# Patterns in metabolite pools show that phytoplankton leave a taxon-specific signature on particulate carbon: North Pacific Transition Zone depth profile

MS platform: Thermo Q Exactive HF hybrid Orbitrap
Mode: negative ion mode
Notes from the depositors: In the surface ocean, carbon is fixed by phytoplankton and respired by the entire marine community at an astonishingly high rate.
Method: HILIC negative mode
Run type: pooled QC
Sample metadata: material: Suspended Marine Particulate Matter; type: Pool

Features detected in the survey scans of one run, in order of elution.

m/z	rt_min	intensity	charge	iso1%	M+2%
106.980	7.89	1.3e5	-	-	-
227.562	7.91	2.3e5	-	-	-
61.005	7.92	2.7e5	-	-	-
167.054	7.92	1.3e5	-	-	-
157.015	7.92	1.2e5	-	-	-
61.017	7.94	4.0e5	-	-	-
126.997	7.94	2.7e5	-	-	-
138.019	7.94	1.6e5	-	-	-
91.039	7.95	1.1e5	-	-	-
116.928	7.97	1.5e5	-	-	-
136.040	7.98	3.7e5	-	-	-
151.039	7.98	8.8e4	-	-	-
125.899	8.00	3.1e5	-	-	-
126.997	8.00	3.0e5	-	-	-
72.992	8.00	1.8e5	-	-	-
100.960	8.00	1.2e5	-	-	-
130.930	8.00	1.0e5	-	-	-
205.832	8.01	1.8e5	-	-	-
82.029	8.01	1.4e5	-	-	-
213.073	8.03	1.4e5	-	-	-
196.867	8.04	3.8e5	-	-	-
143.034	8.07	1.5e5	-	-	-
227.558	8.09	2.2e5	-	-	-
88.003	8.12	1.1e5	-	-	-
80.011	8.13	1.5e5	-	-	-
226.054	8.15	8.5e4	-	-	-
171.067	8.16	3.8e5	-	-	-
82.040	8.16	3.7e5	-	-	-
124.051	8.16	2.8e5	-	-	-
134.035	8.16	2.7e5	-	-	-
148.051	8.16	2.7e5	-	-	-
118.040	8.16	2.6e5	-	-	-
150.067	8.16	2.4e5	-	-	-
120.056	8.16	2.2e5	-	-	-
81.045	8.16	2.0e5	-	-	-
107.024	8.16	2.0e5	-	-	-
121.051	8.16	2.0e5	-	-	-
130.040	8.16	2.0e5	-	-	-
60.974	8.16	1.8e5	-	-	-
157.051	8.16	1.7e5	-	-	-
216.830	8.18	1.5e5	-	-	-
137.940	8.18	1.1e5	-	-	-
328.906	8.19	2.0e5	-	-	-
256.237	8.19	1.0e5	-	-	-
140.071	8.21	1.5e5	-	-	-
189.078	8.21	1.1e5	-	-	-
187.061	8.21	1.1e5	-	-	-
92.024	8.24	3.1e5	-	-	-
82.029	8.24	2.7e5	-	-	-
86.024	8.24	2.5e5	-	-	-
135.029	8.24	1.8e5	-	-	-
72.992	8.24	1.5e5	-	-	-
171.139	8.25	1.5e5	-	-	-
238.109	8.25	1.1e5	-	-	-
116.928	8.25	8.7e4	-	-	-
60.980	8.27	1.7e5	-	-	-
164.035	8.29	1.5e5	-	-	-
216.830	8.29	1.0e5	-	-	-
61.036	8.30	3.5e5	-	-	-
348.870	8.30	1.9e5	-	-	-
194.868	8.32	4.1e5	-	-	-
76.969	8.32	1.4e5	-	-	-
167.053	8.32	1.2e5	-	-	-
96.976	8.33	1.1e5	-	-	-
91.039	8.33	1.1e5	-	-	-
139.016	8.35	1.8e5	-	-	-
203.834	8.35	1.6e5	-	-	-
64.000	8.35	1.5e5	-	-	-
421.169	8.35	1.4e5	-	-	-
187.061	8.35	8.5e4	-	-	-
61.027	8.36	3.3e5	-	-	-
206.047	8.36	2.7e5	-	-	-
101.023	8.36	1.9e5	-	-	-
100.960	8.36	1.3e5	-	-	-
172.957	8.36	1.3e5	-	-	-
155.001	8.39	3.3e5	-	-	-
125.899	8.39	2.0e5	-	-	-
85.028	8.39	1.9e5	-	-	-
173.045	8.39	1.4e5	-	-	-
256.086	8.42	3.0e5	-	-	-
60.957	8.44	3.2e5	-	-	-
120.056	8.45	2.0e5	-	-	-
148.051	8.45	1.4e5	-	-	-
61.027	8.47	3.6e5	-	-	-
227.558	8.47	2.1e5	-	-	-
61.003	8.56	3.8e5	-	-	-
100.985	8.56	2.4e5	-	-	-
60.980	8.56	2.1e5	-	-	-
61.009	8.56	2.1e5	-	-	-
227.563	8.56	1.7e5	-	-	-
250.037	8.56	1.6e5	-	-	-
140.071	8.56	1.1e5	-	-	-
123.055	8.57	1.5e5	-	-	-
82.029	8.59	2.4e5	-	-	-
268.740	8.59	2.0e5	-	-	-
105.045	8.59	1.1e5	-	-	-
80.011	8.62	1.7e5	-	-	-
89.023	8.63	1.7e5	-	-	-
266.741	8.65	2.1e5	-	-	-
116.071	8.65	1.5e5	-	-	-
252.885	8.65	9.3e4	-	-	-
129.091	8.68	1.7e5	-	-	-
81.045	8.68	1.6e5	-	-	-
260.781	8.70	4.0e5	-	-	-
313.696	8.70	3.5e5	-	-	-
91.039	8.70	1.3e5	-	-	-
227.558	8.71	2.4e5	-	-	-
60.974	8.71	2.0e5	-	-	-
311.698	8.74	3.9e5	-	-	-
393.913	8.74	1.4e5	-	-	-
138.022	8.74	1.2e5	-	-	-
394.818	8.76	3.7e5	-	-	-
167.054	8.76	1.0e5	-	-	-
60.957	8.82	3.6e5	-	-	-
196.065	8.82	1.1e5	-	-	-
95.979	8.83	1.0e5	-	-	-
132.056	8.86	3.9e5	-	-	-
148.051	8.86	2.0e5	-	-	-
157.051	8.86	1.9e5	-	-	-
123.055	8.86	1.8e5	-	-	-
178.844	8.88	2.1e5	-	-	-
134.035	8.88	1.3e5	-	-	-
143.034	8.88	1.0e5	-	-	-
307.678	8.92	3.8e5	-	-	-
61.027	8.92	3.0e5	-	-	-
86.024	8.92	2.0e5	-	-	-
81.045	8.92	2.0e5	-	-	-
98.024	8.92	1.5e5	-	-	-
80.929	8.92	1.2e5	-	-	-
143.920	8.94	2.0e5	-	-	-
100.039	8.94	8.9e4	-	-	-
296.688	8.95	3.6e5	-	-	-
227.561	8.95	2.2e5	-	-	-
180.842	8.97	2.4e5	-	-	-
373.774	8.97	1.2e5	-	-	-
152.995	8.98	3.3e5	-	-	-
179.867	8.98	2.2e5	-	-	-
138.019	8.98	1.5e5	-	-	-
300.684	8.98	1.4e5	-	-	-
61.027	9.00	3.9e5	-	-	-
177.869	9.00	2.5e5	-	-	-
60.974	9.00	1.9e5	-	-	-
144.921	9.01	1.2e5	-	-	-
252.884	9.03	1.2e5	-	-	-
162.840	9.06	3.3e5	-	-	-
298.687	9.09	2.3e5	-	-	-
94.913	9.09	2.3e5	-	-	-
157.015	9.09	1.3e5	-	-	-
176.895	9.09	1.2e5	-	-	-
72.992	9.10	1.3e5	-	-	-
221.896	9.12	4.0e5	-	-	-
85.028	9.12	1.0e5	-	-	-
96.911	9.13	2.6e5	-	-	-
196.065	9.13	1.4e5	-	-	-
219.898	9.16	2.2e5	-	-	-
223.894	9.18	2.0e5	-	-	-
120.056	9.20	2.9e5	-	-	-
60.974	9.20	2.3e5	-	-	-
105.045	9.21	2.1e5	-	-	-
256.785	9.23	3.2e5	-	-	-
393.914	9.23	1.7e5	-	-	-
309.700	9.23	1.4e5	-	-	-
165.040	9.23	9.6e4	-	-	-
82.040	9.24	3.4e5	-	-	-
123.056	9.24	3.1e5	-	-	-
130.040	9.24	3.1e5	-	-	-
148.051	9.24	3.0e5	-	-	-
163.062	9.24	3.0e5	-	-	-
124.051	9.24	2.8e5	-	-	-
134.035	9.24	2.8e5	-	-	-
136.051	9.24	2.7e5	-	-	-
121.051	9.24	2.6e5	-	-	-
86.024	9.24	2.3e5	-	-	-
171.067	9.24	1.9e5	-	-	-
115.039	9.24	1.9e5	-	-	-
91.029	9.26	3.7e5	-	-	-
88.003	9.26	1.5e5	-	-	-
213.073	9.27	1.3e5	-	-	-
167.054	9.29	8.3e4	-	-	-
260.781	9.32	3.6e5	-	-	-
226.054	9.32	1.2e5	-	-	-
205.867	9.33	1.0e5	-	-	-
147.029	9.35	9.9e4	-	-	-
112.998	9.35	9.3e4	-	-	-
60.957	9.36	3.2e5	-	-	-
268.740	9.36	2.0e5	-	-	-
266.741	9.36	1.9e5	-	-	-
250.037	9.36	1.3e5	-	-	-
105.935	9.36	1.2e5	-	-	-
377.143	9.38	2.1e5	-	-	-
355.099	9.38	1.1e5	-	-	-
259.732	9.39	3.0e5	-	-	-
257.734	9.39	2.4e5	-	-	-
81.045	9.39	1.8e5	-	-	-
86.024	9.39	1.7e5	-	-	-
216.830	9.39	1.2e5	-	-	-
214.833	9.41	3.5e5	-	-	-
60.979	9.41	2.3e5	-	-	-
206.047	9.41	1.9e5	-	-	-
95.979	9.41	1.3e5	-	-	-
